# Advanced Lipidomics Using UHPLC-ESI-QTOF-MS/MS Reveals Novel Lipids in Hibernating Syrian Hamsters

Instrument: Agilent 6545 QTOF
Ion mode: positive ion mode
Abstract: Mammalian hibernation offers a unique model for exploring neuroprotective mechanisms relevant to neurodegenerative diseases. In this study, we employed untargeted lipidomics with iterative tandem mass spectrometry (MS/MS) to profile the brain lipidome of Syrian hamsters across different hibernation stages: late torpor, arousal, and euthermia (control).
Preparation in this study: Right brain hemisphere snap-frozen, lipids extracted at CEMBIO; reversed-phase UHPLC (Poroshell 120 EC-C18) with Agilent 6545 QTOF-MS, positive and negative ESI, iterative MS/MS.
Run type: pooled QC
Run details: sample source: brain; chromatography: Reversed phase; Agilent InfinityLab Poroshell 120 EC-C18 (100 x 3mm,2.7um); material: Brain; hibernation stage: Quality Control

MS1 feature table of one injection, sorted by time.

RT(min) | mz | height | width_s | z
10.58 | 790.620 | 2.2e3 | 12 | -
10.59 | 190.942 | 2.3e3 | 33 | -
10.59 | 213.009 | 1.3e3 | 38 | -
10.59 | 810.645 | 1.2e3 | 8 | 1
10.59 | 164.924 | 8.7e2 | 35 | -
10.59 | 824.656 | 7.6e2 | 12 | 1
10.61 | 285.229 | 3.4e3 | 94 | -
10.61 | 551.503 | 2.1e3 | 10 | 1
10.61 | 164.128 | 1.4e3 | 95 | -
10.61 | 188.968 | 1.1e3 | 35 | -
10.63 | 828.692 | 4.3e3 | 12 | 1
10.63 | 313.274 | 2.3e3 | 11 | -
10.63 | 850.673 | 1.9e3 | 13 | 1
10.63 | 802.676 | 1.7e3 | 12 | 1
10.63 | 384.295 | 1.0e3 | 101 | -
10.63 | 791.623 | 7.6e2 | 17 | -
10.64 | 800.669 | 1.3e3 | 22 | 1
10.64 | 952.612 | 1.1e3 | 11 | 1
10.66 | 764.599 | 2.3e3 | 12 | 1
10.66 | 742.618 | 1.8e3 | 13 | 1
10.68 | 128.954 | 4.8e3 | 38 | -
10.68 | 848.616 | 1.6e3 | 15 | 1
10.68 | 511.397 | 1.6e3 | 98 | -
10.71 | 726.543 | 1.6e3 | 13 | 1
10.71 | 106.966 | 1.5e3 | 30 | -
10.71 | 148.954 | 9.7e2 | 30 | -
10.73 | 225.131 | 5.5e3 | 95 | -
10.74 | 167.154 | 1.3e3 | 97 | -
10.74 | 560.539 | 8.0e2 | 11 | -
10.76 | 636.603 | 5.6e3 | 16 | 1
10.76 | 194.118 | 5.1e3 | 100 | -
10.76 | 498.488 | 1.3e3 | 13 | 1
10.76 | 578.550 | 1.3e3 | 14 | 1
10.76 | 600.532 | 9.1e2 | 15 | 1
10.78 | 399.317 | 1.2e3 | 93 | -
10.78 | 783.573 | 9.9e2 | 31 | 1
10.79 | 796.582 | 5.6e3 | 21 | 1
10.79 | 766.571 | 1.3e3 | 20 | 1
10.79 | 878.585 | 8.7e2 | 28 | -
10.81 | 150.113 | 1.8e3 | 114 | -
10.81 | 984.470 | 1.6e3 | 10 | 1
10.83 | 676.527 | 3.9e3 | 12 | 1
10.83 | 633.581 | 1.2e3 | 14 | 1
10.83 | 236.128 | 1.0e3 | 97 | -
10.84 | 398.312 | 3.7e3 | 114 | -
10.84 | 878.525 | 2.2e3 | 13 | 1
10.84 | 838.511 | 1.1e3 | 16 | -
10.84 | 162.113 | 1.1e3 | 8 | -
10.86 | 227.175 | 4.8e3 | 111 | -
10.86 | 148.097 | 4.4e3 | 93 | -
10.86 | 698.509 | 8.3e2 | 11 | 1
10.86 | 836.525 | 7.7e2 | 8 | -
10.86 | 364.342 | 7.7e2 | 44 | -
10.91 | 802.642 | 4.8e3 | 17 | 1
10.91 | 742.572 | 2.3e3 | 19 | 1
10.91 | 343.296 | 2.0e3 | 49 | -
10.91 | 577.519 | 1.2e3 | 17 | 1
10.91 | 723.599 | 9.9e2 | 16 | -
10.91 | 316.234 | 8.9e2 | 48 | -
10.93 | 1008.470 | 3.1e3 | 12 | 1
10.93 | 928.519 | 1.5e3 | 11 | -
10.93 | 112.095 | 1.3e3 | 74 | -
10.93 | 860.519 | 1.2e3 | 14 | -
10.93 | 595.530 | 1.1e3 | 19 | -
10.93 | 878.482 | 1.0e3 | 11 | -
10.93 | 1528.109 | 8.6e2 | 11 | 1
10.94 | 781.575 | 5.6e3 | 21 | -
10.94 | 902.525 | 5.0e3 | 13 | 1
10.94 | 795.538 | 2.6e3 | 14 | -
10.94 | 444.308 | 2.3e3 | 27 | -
10.94 | 862.512 | 2.1e3 | 13 | 1
10.94 | 905.502 | 1.3e3 | 13 | 1
10.94 | 102.092 | 9.6e2 | 93 | -
10.94 | 854.674 | 8.2e2 | 18 | -
10.96 | 1552.107 | 2.1e3 | 9 | 1
10.96 | 339.289 | 1.2e3 | 17 | -
10.96 | 918.514 | 1.1e3 | 13 | 1
10.96 | 814.682 | 1.1e3 | 11 | -
10.96 | 1618.055 | 9.6e2 | 8 | 1
10.96 | 1596.071 | 9.4e2 | 8 | 1
10.96 | 1574.088 | 9.0e2 | 8 | 1
10.96 | 383.269 | 7.9e2 | 31 | -
10.98 | 458.324 | 1.8e3 | 26 | -
10.98 | 929.523 | 7.9e2 | 12 | -
10.99 | 409.320 | 8.4e3 | 26 | -
10.99 | 429.289 | 7.2e3 | 27 | -
10.99 | 140.126 | 1.0e3 | 110 | -
10.99 | 836.500 | 9.7e2 | 8 | -
10.99 | 596.531 | 8.0e2 | 15 | -
11.01 | 415.274 | 2.3e3 | 26 | -
11.01 | 814.516 | 1.8e3 | 13 | -
11.01 | 1554.119 | 1.8e3 | 12 | 1
11.01 | 1000.522 | 1.0e3 | 12 | -
11.01 | 287.208 | 9.2e2 | 73 | -
11.01 | 793.625 | 8.7e2 | 12 | -
11.01 | 397.304 | 8.2e2 | 29 | -
11.03 | 443.305 | 8.2e3 | 27 | -
11.03 | 858.598 | 3.0e3 | 12 | 1
11.03 | 429.376 | 1.2e3 | 50 | -
11.03 | 228.179 | 8.3e2 | 27 | -
